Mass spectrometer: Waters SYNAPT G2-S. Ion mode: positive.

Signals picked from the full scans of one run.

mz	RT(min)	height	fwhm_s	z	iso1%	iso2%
435.199	9.20	4.4e2	14	-	-	-
870.656	9.20	4.2e2	40	-	-	-
187.145	9.20	3.8e2	16	-	-	-
494.352	9.20	3.7e2	25	-	-	-
804.604	9.22	3.3e3	4	1	34	-
397.378	9.22	2.0e3	5	1	23	-
508.361	9.22	6.5e2	9	-	-	-
173.132	9.22	5.5e2	8	-	-	-
825.606	9.22	4.4e2	15	1	74	-
425.325	9.22	4.1e2	4	-	-	-
760.576	9.24	4.8e3	5	1	47	-
744.546	9.24	2.9e3	6	1	42	-
700.521	9.24	2.9e3	8	1	51	-
788.573	9.24	1.8e3	6	1	65	-
340.394	9.24	1.8e3	5	-	-	-
381.276	9.24	1.5e3	4	-	-	-
441.321	9.24	1.2e3	6	-	-	-
832.599	9.24	1.2e3	9	1	50	-
841.582	9.24	7.9e2	15	1	50	-
354.285	9.24	5.5e2	51	-	-	-
733.507	9.24	5.1e2	16	-	-	-
639.467	9.24	4.7e2	7	-	-	-
301.075	9.24	4.3e2	34	-	-	-
824.319	9.24	3.9e2	14	-	-	-
313.185	9.24	3.7e2	41	-	-	-
672.525	9.26	6.8e3	4	1	36	-
716.552	9.26	4.4e3	4	1	45	-
656.494	9.26	3.5e3	7	1	41	-
283.263	9.26	1.9e3	9	1	20	-
902.641	9.26	1.6e3	6	1	43	-
847.658	9.26	1.0e3	6	-	-	-
946.669	9.26	6.1e2	7	1	80	-
721.450	9.26	4.2e2	13	-	-	-
765.478	9.26	4.1e2	7	-	-	-
858.616	9.27	3.2e3	6	1	59	9
612.467	9.27	2.8e3	7	1	28	-
820.650	9.27	2.1e3	14	1	59	-
573.398	9.27	1.5e3	4	-	-	-
568.441	9.27	1.4e3	7	-	-	-
551.415	9.27	1.4e3	6	1	37	-
589.369	9.27	1.3e3	4	-	-	-
529.371	9.27	1.3e3	4	1	41	-
633.398	9.27	9.9e2	4	-	-	-
677.423	9.27	8.7e2	4	-	-	-
595.440	9.27	8.3e2	6	-	-	-
545.343	9.27	7.4e2	7	-	-	-
797.556	9.27	6.2e2	14	-	-	-
705.494	9.27	6.1e2	20	-	-	-
661.448	9.27	5.3e2	4	-	-	-
658.512	9.27	5.3e2	19	-	-	-
605.393	9.27	4.9e2	17	-	-	-
714.584	9.27	4.4e2	9	-	-	-
688.519	9.27	3.8e2	19	-	-	-
814.588	9.29	7.0e3	7	1	40	15
570.597	9.29	1.6e3	12	-	-	-
250.178	9.29	1.2e3	9	-	-	-
791.489	9.29	1.0e3	6	1	36	-
571.599	9.29	9.9e2	7	-	-	-
617.424	9.29	8.6e2	5	1	48	-
512.376	9.29	8.0e2	5	-	-	-
567.444	9.29	7.9e2	5	-	-	-
522.383	9.29	6.6e2	29	-	-	-
826.621	9.29	5.6e2	31	-	-	-
561.367	9.29	5.5e2	11	-	-	-
835.518	9.29	4.5e2	9	-	-	-
479.394	9.31	2.6e3	4	-	-	-
511.360	9.31	1.6e3	5	-	-	-
523.421	9.31	1.6e3	5	1	24	-
665.479	9.31	1.5e3	8	1	34	-
527.333	9.31	7.3e2	5	-	-	-
753.537	9.31	6.7e2	8	-	-	-
621.361	9.31	6.7e2	41	-	-	-
909.709	9.31	5.8e2	34	-	-	-
733.528	9.31	4.4e2	17	-	-	-
435.368	9.32	5.7e3	4	1	21	-
452.394	9.32	5.1e3	4	-	-	-
309.279	9.32	4.7e3	8	1	19	-
594.457	9.32	4.5e3	7	1	37	-
555.386	9.32	4.1e3	4	-	-	-
659.413	9.32	3.3e3	6	1	34	-
347.315	9.32	3.3e3	6	-	-	-
325.271	9.32	2.8e3	4	-	-	-
369.297	9.32	2.3e3	5	-	-	-
571.360	9.32	2.2e3	4	1	42	-
703.438	9.32	2.2e3	6	1	44	-
385.271	9.32	1.9e3	6	-	-	-
533.405	9.32	1.9e3	4	1	29	-
151.096	9.32	1.8e3	4	-	-	-
665.485	9.32	1.5e3	6	1	33	-
747.464	9.32	1.4e3	6	1	47	-
133.086	9.32	1.4e3	4	-	-	-
550.428	9.32	1.2e3	8	-	-	-
731.491	9.32	1.2e3	4	-	-	-
709.507	9.32	1.0e3	6	1	59	-
429.296	9.32	1.0e3	4	-	-	-
791.498	9.32	7.9e2	6	-	-	-
517.346	9.32	7.4e2	4	-	-	-
838.658	9.32	6.8e2	13	1	34	-
636.474	9.32	6.6e2	4	-	-	-
365.136	9.32	6.4e2	12	-	-	-
